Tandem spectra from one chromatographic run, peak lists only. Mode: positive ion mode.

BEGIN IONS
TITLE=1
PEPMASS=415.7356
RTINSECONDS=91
110.0723 24
129.1029 100
141.1024 30
157.0973 43
164.1201 21
167.0826 16
169.0964 23
185.0920 40
185.1652 85
209.0914 20
209.1400 29
213.0876 9
213.1588 33
226.1188 32
227.1192 10
230.1152 9
237.1340 9
238.1196 17
244.1294 41
248.1598 29
256.1284 17
266.1424 12
284.1237 54
285.1241 12
315.1668 9
363.1855 15
371.1568 21
412.2184 12
END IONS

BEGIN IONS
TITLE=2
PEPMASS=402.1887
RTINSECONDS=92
102.0553 33
110.0713 100
111.0891 19
123.0468 21
127.0892 19
129.1027 18
132.1058 21
136.0779 48
144.1212 24
146.0915 21
157.0972 20
164.1201 19
165.0539 26
169.0965 18
171.1165 23
173.0931 68
181.1126 33
182.0809 22
183.0885 24
187.1472 19
192.0697 26
209.1045 54
248.1128 71
266.1247 69
322.1944 19
337.1998 20
365.1970 21
395.1724 22
END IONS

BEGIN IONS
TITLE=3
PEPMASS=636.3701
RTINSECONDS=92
119.0506 14
129.1013 79
136.0751 100
137.0797 12
181.0954 70
183.1514 24
239.1488 27
240.1339 32
257.1585 11
258.1635 12
264.1338 17
275.1003 14
291.9585 11
292.1283 97
293.1293 12
339.1998 16
345.2492 59
346.2526 11
356.2225 12
367.1861 15
385.1874 16
403.1982 32
420.2258 34
421.2185 11
502.2845 12
519.2973 59
520.2933 26
636.3710 47
END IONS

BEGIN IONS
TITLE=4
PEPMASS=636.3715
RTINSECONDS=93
129.1020 84
129.1245 20
132.1735 15
136.0768 90
181.0979 69
183.1469 23
217.1504 21
228.1719 27
239.1459 24
240.1322 38
247.1032 15
257.1622 33
258.0774 19
275.1030 23
292.1287 100
293.1267 41
345.2491 39
349.1825 19
356.2267 24
357.2285 17
384.2282 46
390.1006 15
403.1967 17
420.2261 31
484.2524 16
519.2935 51
520.2900 19
636.3721 61
END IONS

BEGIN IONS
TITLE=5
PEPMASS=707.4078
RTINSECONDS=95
129.1035 51
136.0752 72
181.0954 35
200.1829 18
231.0996 16
240.1359 26
264.1365 22
275.0976 17
292.1315 100
321.2064 16
327.2296 27
367.2123 18
384.2277 19
416.2834 35
417.2917 18
420.2245 42
421.2283 14
474.2191 16
483.2932 15
491.3051 16
501.2822 24
519.2902 74
519.3542 16
520.2952 26
590.3279 15
618.3638 21
619.3671 23
707.4061 64
END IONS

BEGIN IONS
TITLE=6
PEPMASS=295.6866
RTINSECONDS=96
91.0565 7
101.0729 12
103.0554 14
104.0660 4
105.0620 5
112.0852 6
116.0730 8
119.0488 5
120.0812 100
121.0840 20
127.1601 5
129.1009 9
130.0522 5
130.0828 7
136.0752 7
140.0764 6
149.0580 6
157.1082 12
166.0859 40
167.0883 10
169.1349 8
185.0926 6
197.1270 7
199.0343 5
211.1553 13
212.8385 6
228.1843 10
256.1768 6
END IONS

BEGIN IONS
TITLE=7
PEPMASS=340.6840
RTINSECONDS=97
103.0558 4
105.0697 5
120.0810 100
121.0862 5
129.1020 25
130.0860 33
131.0917 5
134.0986 6
139.0869 5
144.0796 51
147.1127 24
147.1481 5
148.1136 5
157.0983 6
162.0912 41
163.0907 7
171.1112 17
175.1059 15
181.0986 18
185.0926 6
186.0988 5
199.1059 14
207.1129 62
208.1134 7
230.1481 11
248.1606 21
282.1441 6
313.1905 5
END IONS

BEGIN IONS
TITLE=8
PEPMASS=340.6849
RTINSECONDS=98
103.0558 16
105.0716 9
120.0818 100
121.0848 8
129.1035 24
130.0863 29
134.0956 9
136.0740 8
144.0803 52
145.0863 7
146.0961 6
147.1140 25
153.1035 8
159.0743 6
162.0927 39
163.0944 12
171.1134 14
175.1077 13
181.0969 15
185.0909 7
187.1075 10
207.1126 83
208.1156 8
230.1494 12
248.1606 27
249.1645 6
282.1481 7
296.1540 9
END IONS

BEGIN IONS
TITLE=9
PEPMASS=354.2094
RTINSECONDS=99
91.0554 7
118.0652 3
119.0505 19
129.1033 39
136.0767 100
137.0799 9
138.1285 3
139.0876 3
147.0443 17
171.1512 3
181.0978 11
181.1333 3
183.1498 8
200.1774 2
202.0873 3
210.1606 5
222.1249 6
239.1500 17
240.1350 18
241.1391 3
256.1656 4
257.1621 3
292.1274 4
294.1827 4
311.2081 5
321.1929 5
338.2187 3
339.2032 10
END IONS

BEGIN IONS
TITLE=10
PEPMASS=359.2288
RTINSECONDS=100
114.0927 11
117.8903 10
129.1024 20
130.0525 11
143.1191 27
146.0621 9
147.0745 24
155.1148 10
171.1131 29
181.0968 12
183.1156 15
185.1642 100
186.1657 23
187.1127 15
189.1260 12
196.1440 16
202.1060 9
207.0386 10
211.0794 10
213.1599 27
235.1226 9
249.2110 9
259.1103 11
260.1591 14
295.0713 10
297.2127 10
299.2074 14
357.1771 10
END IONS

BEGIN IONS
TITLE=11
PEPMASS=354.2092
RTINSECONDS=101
91.0556 7
107.0503 4
119.0497 15
120.0531 2
129.1035 44
130.1061 3
136.0767 100
137.0799 7
138.1282 5
139.0859 3
147.0445 14
171.1488 2
181.0971 9
183.1494 6
202.0862 4
210.1605 5
222.1237 5
239.1496 15
240.1347 16
256.1664 4
257.1603 3
292.1297 3
294.1818 4
310.2216 3
311.2093 4
321.1935 5
338.2199 3
339.2010 9
END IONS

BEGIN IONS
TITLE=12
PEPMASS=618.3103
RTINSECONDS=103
129.1009 74
150.0535 45
212.9142 27
251.0468 33
251.1093 40
258.1207 34
289.1304 42
292.0639 28
306.1602 40
309.9485 36
314.1778 32
319.1014 30
338.0975 29
340.0649 28
356.2271 28
372.6801 28
383.1536 28
393.9680 34
409.1292 37
415.9690 32
455.9910 35
477.9977 64
488.2841 89
518.8200 31
540.0112 100
544.2108 28
558.0228 44
584.2869 42
END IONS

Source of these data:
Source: Homo sapiens
MS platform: maXis
Study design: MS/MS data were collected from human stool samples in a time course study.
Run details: material: stool; method: maXis instrument, MS/MS
Dataset: Human Stool Study from Human Stool
